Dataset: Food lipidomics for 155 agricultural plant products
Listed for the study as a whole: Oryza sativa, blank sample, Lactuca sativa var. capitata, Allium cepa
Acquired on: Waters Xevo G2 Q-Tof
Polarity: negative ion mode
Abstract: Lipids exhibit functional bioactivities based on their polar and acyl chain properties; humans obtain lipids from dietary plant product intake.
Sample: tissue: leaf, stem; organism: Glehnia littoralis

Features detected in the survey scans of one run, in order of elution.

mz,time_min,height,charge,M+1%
199.809,10.09,4.0e2,-,-
671.463,10.10,8.3e2,-,-
138.019,10.10,4.2e2,-,-
672.455,10.10,5.3e2,-,-
124.055,10.11,2.0e2,-,-
695.463,10.11,6.0e2,-,-
157.930,10.13,2.8e2,-,-
134.033,10.13,3.5e2,-,-
120.055,10.13,2.6e2,-,-
671.473,10.13,5.2e2,-,-
673.477,10.13,2.7e2,-,-
146.964,10.13,2.1e2,-,-
191.021,10.14,3.0e2,-,-
697.473,10.14,2.5e2,-,-
199.809,10.14,4.4e2,-,-
672.466,10.15,2.9e2,-,-
257.821,10.15,2.3e2,-,-
322.707,10.15,5.8e2,-,-
699.495,10.15,3.5e2,-,-
195.811,10.15,5.2e2,-,-
144.880,10.15,4.9e2,-,-
121.040,10.16,2.1e2,-,-
120.057,10.16,2.2e2,-,-
136.055,10.17,3.2e2,-,-
199.802,10.17,2.8e2,-,-
159.977,10.18,3.1e2,-,-
261.890,10.18,2.0e2,-,-
101.935,10.18,3.4e2,-,-
1172.976,10.18,3.0e2,-,-
318.719,10.18,3.0e2,-,-
110.036,10.18,1.9e2,-,-
109.041,10.18,8.5e2,-,-
324.716,10.18,1.9e2,-,-
255.821,10.19,6.1e2,-,-
695.465,10.19,6.0e2,-,-
122.038,10.19,2.7e2,-,-
320.718,10.19,3.2e2,-,-
195.811,10.20,7.1e2,-,-
136.052,10.20,3.6e2,-,-
696.463,10.20,2.4e2,-,-
124.052,10.21,2.0e2,-,-
141.936,10.21,2.5e2,-,-
161.038,10.21,2.2e2,-,-
134.037,10.21,1.9e2,-,-
322.713,10.22,4.6e2,-,-
255.819,10.22,3.0e2,-,-
938.521,10.22,1.9e2,-,-
107.026,10.23,4.2e2,-,-
201.957,10.23,3.2e2,-,-
673.469,10.23,2.9e2,-,-
288.754,10.23,2.6e2,-,-
134.893,10.23,1.9e2,-,-
671.465,10.24,6.3e2,-,-
137.031,10.24,4.3e2,-,-
102.932,10.24,2.1e2,-,-
136.050,10.24,2.0e2,-,-
697.470,10.24,7.0e2,-,-
162.845,10.24,3.3e2,-,-
319.227,10.24,2.9e2,-,-
734.452,10.24,2.2e2,-,-
300.201,10.25,3.5e2,-,-
101.931,10.25,3.0e2,-,-
106.041,10.25,2.4e2,-,-
195.809,10.25,6.8e2,-,-
322.720,10.25,4.6e2,-,-
293.176,10.25,2.5e2,-,-
187.944,10.26,2.3e2,-,-
106.038,10.26,3.0e2,-,-
320.717,10.27,5.0e2,-,-
159.980,10.27,4.8e2,-,-
142.883,10.27,3.9e2,-,-
146.962,10.27,2.9e2,-,-
322.716,10.27,7.7e2,-,-
124.048,10.27,2.1e2,-,-
695.461,10.28,5.5e2,-,-
197.808,10.28,7.4e2,-,-
673.467,10.28,3.0e2,-,-
697.485,10.28,2.8e2,-,-
111.007,10.28,2.2e2,-,-
430.631,10.30,2.0e2,-,-
123.056,10.30,2.8e2,-,-
257.820,10.30,2.2e2,-,-
672.473,10.31,3.8e2,-,-
146.876,10.32,2.1e2,-,-
106.043,10.32,1.9e2,-,-
159.975,10.32,3.6e2,-,-
112.999,10.32,3.0e2,-,-
182.838,10.32,2.1e2,-,-
139.009,10.32,1.8e2,-,-
697.478,10.33,4.8e2,-,-
344.187,10.33,3.2e2,-,-
123.052,10.33,2.5e2,-,-
231.933,10.33,2.1e2,-,-
144.881,10.34,8.1e2,-,-
673.474,10.34,2.3e2,-,-
199.804,10.34,3.6e2,-,-
320.716,10.34,2.9e2,-,-
937.539,10.34,2.4e2,-,-
162.840,10.34,2.1e2,-,-
324.703,10.35,2.0e2,-,-
221.846,10.35,5.9e2,-,-
101.934,10.35,4.4e2,-,-
124.048,10.35,3.1e2,-,-
671.462,10.35,8.1e2,-,-
697.490,10.35,4.5e2,-,-
485.277,10.35,2.8e2,-,-
219.840,10.36,6.9e2,-,-
671.486,10.36,4.6e2,-,-
696.464,10.36,2.8e2,-,-
121.031,10.36,2.4e2,-,-
139.008,10.36,1.9e2,-,-
134.037,10.36,5.0e2,-,-
164.833,10.36,4.3e2,-,-
146.967,10.36,2.9e2,-,-
148.048,10.36,2.1e2,-,-
695.466,10.37,3.6e2,-,-
157.933,10.37,2.2e2,-,-
300.203,10.38,3.8e2,-,-
101.931,10.38,2.2e2,-,-
951.522,10.38,1.8e2,-,-
672.484,10.38,8.2e2,-,-
320.719,10.38,4.7e2,-,-
319.226,10.39,3.4e2,-,-
286.758,10.39,2.2e2,-,-
159.975,10.39,2.1e2,-,-
174.863,10.39,1.9e2,-,-
144.880,10.39,7.0e2,-,-
136.050,10.39,4.5e2,-,-
344.186,10.39,2.0e2,-,-
109.043,10.40,7.4e2,-,-
146.970,10.40,4.2e2,-,-
697.463,10.40,2.6e2,-,-
224.906,10.40,2.0e2,-,-
127.056,10.40,1.9e2,-,-
1186.005,10.41,2.4e2,-,-
123.059,10.41,3.1e2,-,-
319.223,10.42,6.1e2,-,-
101.935,10.42,2.4e2,-,-
124.052,10.43,2.0e2,-,-
696.464,10.43,4.0e2,-,-
123.055,10.43,2.9e2,-,-
111.010,10.44,3.2e2,-,-
187.945,10.45,2.4e2,-,-
255.823,10.45,3.2e2,-,-
1186.024,10.45,2.5e2,-,-
221.840,10.46,3.6e2,-,-
695.464,10.46,4.0e2,-,-
139.005,10.46,3.8e2,-,-
1201.993,10.46,2.5e2,-,-
320.713,10.48,4.6e2,-,-
150.064,10.48,3.3e2,-,-
257.818,10.48,2.9e2,-,-
197.808,10.49,6.7e2,-,-
219.846,10.49,6.4e2,-,-
195.812,10.49,7.4e2,-,-
300.208,10.49,3.8e2,-,-
318.720,10.49,2.1e2,-,-
1200.995,10.50,3.6e2,-,-
107.027,10.50,2.2e2,-,-
182.838,10.50,3.4e2,-,-
136.055,10.50,2.8e2,-,-
124.051,10.50,2.0e2,-,-
1201.011,10.51,4.6e2,-,-
319.225,10.52,4.4e2,-,-
1251.028,10.52,3.9e2,-,-
121.039,10.52,2.6e2,-,-
671.471,10.53,8.3e2,-,-
1202.997,10.53,3.1e2,-,-
138.019,10.53,2.1e2,-,-
324.713,10.53,2.1e2,-,-
162.838,10.54,2.1e2,-,-
1250.001,10.54,2.6e2,-,-
1201.997,10.55,6.0e2,-,-
430.635,10.55,1.9e2,-,-
671.461,10.55,7.9e2,-,-
257.821,10.55,2.1e2,-,-
146.968,10.55,3.2e2,-,-
695.475,10.56,4.7e2,-,-
1203.018,10.56,2.3e2,-,-
134.036,10.56,3.8e2,-,-
221.840,10.57,3.5e2,-,-
255.827,10.57,2.6e2,-,-
106.040,10.57,2.1e2,-,-
142.882,10.57,5.1e2,-,-
144.924,10.58,2.5e2,-,-
106.037,10.59,2.2e2,-,-
109.040,10.59,8.7e2,-,-
672.465,10.60,3.0e2,-,-
1200.993,10.60,4.9e2,-,-
136.048,10.60,3.7e2,-,-
159.978,10.60,2.7e2,-,-
320.716,10.60,5.2e2,-,-
187.945,10.60,3.3e2,-,-
123.057,10.60,2.3e2,-,-
231.934,10.61,2.0e2,-,-
219.845,10.62,5.4e2,-,-
195.810,10.62,4.6e2,-,-
300.206,10.62,3.3e2,-,-
182.836,10.64,3.3e2,-,-
696.480,10.64,3.2e2,-,-
